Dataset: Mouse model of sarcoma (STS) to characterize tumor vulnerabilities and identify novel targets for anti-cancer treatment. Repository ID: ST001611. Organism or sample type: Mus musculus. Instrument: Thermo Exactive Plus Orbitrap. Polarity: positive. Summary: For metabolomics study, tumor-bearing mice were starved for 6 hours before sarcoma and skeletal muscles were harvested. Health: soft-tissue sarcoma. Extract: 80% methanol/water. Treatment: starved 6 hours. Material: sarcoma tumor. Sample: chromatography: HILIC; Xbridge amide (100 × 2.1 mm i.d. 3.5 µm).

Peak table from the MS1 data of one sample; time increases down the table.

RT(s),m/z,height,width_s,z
162,123.064,2.3e5,5,-
162,79.041,2.2e5,9,-
162,96.044,2.1e5,7,-
162,808.513,1.3e5,7,-
162,203.139,1.1e5,11,-
162,384.312,8.0e4,5,-
162,762.528,4.1e4,5,-
163,256.176,5.2e5,7,1
163,133.086,1.6e5,7,-
163,580.361,1.5e5,9,1
163,261.131,1.4e5,6,-
163,383.399,1.0e5,14,-
163,89.060,9.7e4,11,-
163,212.150,7.5e4,5,-
163,569.394,6.8e4,5,-
163,305.158,6.6e4,6,-
163,194.081,5.8e4,7,-
163,590.382,4.3e4,10,-
165,570.357,5.3e5,6,1
165,286.181,2.2e5,10,1
165,526.314,1.5e5,10,1
165,327.202,1.5e5,6,-
165,460.390,1.4e5,6,-
165,572.372,1.4e5,7,1
165,177.112,9.5e4,7,-
165,177.044,7.8e4,8,-
165,189.040,7.6e4,11,-
165,395.298,7.5e4,5,-
165,240.072,7.2e4,8,-
165,89.079,5.7e4,14,-
165,697.366,5.6e4,10,1
165,524.299,3.8e4,6,-
165,115.958,3.8e4,10,-
165,640.394,3.3e4,8,-
166,151.097,3.0e5,7,-
166,388.255,2.8e5,7,1
166,176.038,1.7e5,14,-
166,506.361,1.7e5,7,1
166,244.186,1.3e5,10,-
166,134.081,1.2e5,5,-
166,448.051,9.4e4,8,-
166,189.124,9.0e4,8,-
166,242.087,8.5e4,12,-
166,391.054,6.8e4,7,-
166,133.097,6.7e4,6,-
166,130.086,6.6e4,10,-
166,98.975,6.6e4,31,-
166,152.047,5.7e4,34,-
166,168.123,5.3e4,5,-
166,442.060,5.1e4,8,-
166,189.106,4.4e4,6,-
166,140.002,4.1e4,29,-
166,382.296,3.8e4,5,-
166,166.036,3.7e4,15,-
166,97.076,3.7e4,7,-
166,387.180,3.4e4,11,-
166,389.057,3.2e4,7,-
166,395.048,3.1e4,5,-
166,470.233,3.1e4,12,-
166,165.022,2.8e4,8,-
166,236.092,2.4e4,5,-
166,352.358,2.4e4,10,-
166,210.061,2.2e4,7,-
166,168.033,2.2e4,7,-
167,432.281,2.0e5,8,1
167,227.176,1.4e5,7,-
167,358.296,1.3e5,6,-
167,461.411,9.2e4,17,1
167,116.071,9.0e4,24,-
167,435.395,7.3e4,13,-
167,456.406,4.9e4,12,-
167,490.330,4.2e4,5,-
167,287.044,3.8e4,6,-
167,178.036,3.5e4,17,-
167,230.187,3.2e4,5,-
167,714.066,3.1e4,7,-
167,566.345,2.9e4,5,-
167,201.053,2.8e4,6,-
167,385.332,2.5e4,6,-
167,301.294,2.3e4,7,-
168,343.296,1.4e5,6,-
168,530.325,1.3e5,6,1
168,476.307,9.2e4,7,-
168,543.327,6.7e4,14,-
168,279.171,4.1e4,17,-
168,240.232,3.2e4,6,-
168,492.346,2.4e4,10,-
169,121.040,2.0e5,12,-
169,528.310,2.0e5,7,1
169,583.325,1.1e5,8,1
169,106.032,8.1e4,14,-
169,486.296,7.7e4,6,-
169,356.280,6.3e4,8,-
169,548.276,5.8e4,6,-
169,397.379,4.9e4,14,-
169,185.129,4.3e4,8,-
169,80.948,3.9e4,8,-
169,175.108,3.3e4,8,-
169,190.054,3.0e4,8,-
169,576.402,2.6e4,8,-
169,141.007,2.1e4,11,-
169,112.051,2.1e4,7,-
171,601.334,7.1e4,17,-
171,302.215,4.3e4,6,-
171,488.313,4.2e4,8,-
171,233.150,3.7e4,8,-
171,774.563,3.2e4,21,-
171,528.426,2.6e4,11,-
172,550.388,4.7e5,8,1
172,548.373,3.7e5,11,1
172,462.299,3.3e5,7,1
172,250.094,2.1e5,8,1
172,452.313,1.1e5,7,-
172,366.264,1.1e5,7,-
172,470.385,1.0e5,7,1
172,292.264,5.9e4,18,-
172,361.274,5.0e4,10,-
172,182.031,4.8e4,14,-
172,504.309,4.4e4,7,-
172,566.322,3.1e4,11,-
172,75.055,2.0e4,6,-
173,278.248,3.2e5,20,1
173,364.191,1.8e5,13,1
173,468.369,1.4e5,6,1
173,460.280,1.1e5,7,-
173,536.372,5.4e4,9,-
173,702.214,5.0e4,21,-
173,339.290,3.1e4,11,-
173,500.279,3.0e4,6,-
173,472.399,2.4e4,4,-
173,604.434,2.1e4,12,-
174,288.290,2.1e5,13,1
174,131.091,1.0e5,9,-
174,264.233,4.6e4,21,-
174,142.098,4.5e4,14,-
174,130.588,3.3e4,11,-
174,179.064,2.2e4,8,-
175,478.294,3.1e5,8,1
175,480.381,2.4e4,5,-
177,342.264,4.2e5,8,1
177,444.369,4.1e5,7,1
177,542.323,2.1e5,14,-
177,562.327,1.0e5,9,1
177,520.381,9.2e4,11,-
177,578.418,6.0e4,11,-
177,199.966,4.4e4,26,-
177,306.280,4.1e4,19,-
177,219.116,3.5e4,7,-
177,520.392,3.4e4,9,-
177,704.212,3.3e4,17,-
177,131.342,3.2e4,8,-
177,113.035,3.1e4,8,-
177,532.338,2.1e4,8,-
177,466.351,2.1e4,6,-
178,127.050,2.1e5,14,-
178,508.341,1.7e5,7,1
178,130.086,1.6e5,19,-
178,125.000,1.6e5,18,-
178,384.384,6.9e4,21,-
178,703.214,3.8e4,19,-
178,127.517,3.5e4,6,-
178,71.071,3.4e4,11,-
178,239.212,2.5e4,6,-
179,124.084,1.9e5,8,-
179,478.329,1.0e5,11,1
179,124.335,6.0e4,8,-
179,507.325,3.6e4,7,-
179,124.210,2.7e4,5,-
179,529.329,2.5e4,6,-
179,258.110,2.2e4,8,-
180,534.296,2.2e5,9,1
180,329.005,5.5e4,275,-
180,495.975,3.2e4,7,-
180,423.251,2.6e4,19,-
180,852.552,2.5e4,20,-
180,412.767,2.4e4,6,-
180,128.986,2.3e4,9,-
181,802.538,9.9e4,21,1
181,341.305,3.6e4,10,-
181,516.306,2.9e4,7,-
181,506.325,2.0e4,13,-
182,786.507,4.8e4,16,1
182,340.249,4.6e4,7,-
182,772.549,4.4e4,11,-
182,384.244,3.0e4,8,-
182,136.024,2.2e4,9,-
184,510.393,2.8e5,11,1
184,388.227,8.9e4,12,1
184,368.154,8.4e4,21,-
184,504.307,7.2e4,8,1
184,316.321,5.9e4,14,-
184,82.537,4.2e4,41,-
184,752.522,3.7e4,14,-
184,170.013,3.3e4,14,-
184,99.092,2.7e4,53,-
184,798.565,2.5e4,12,-
184,566.418,2.0e4,6,-
185,136.040,4.0e5,8,-
185,828.554,2.5e5,12,1
185,135.003,1.9e5,27,-
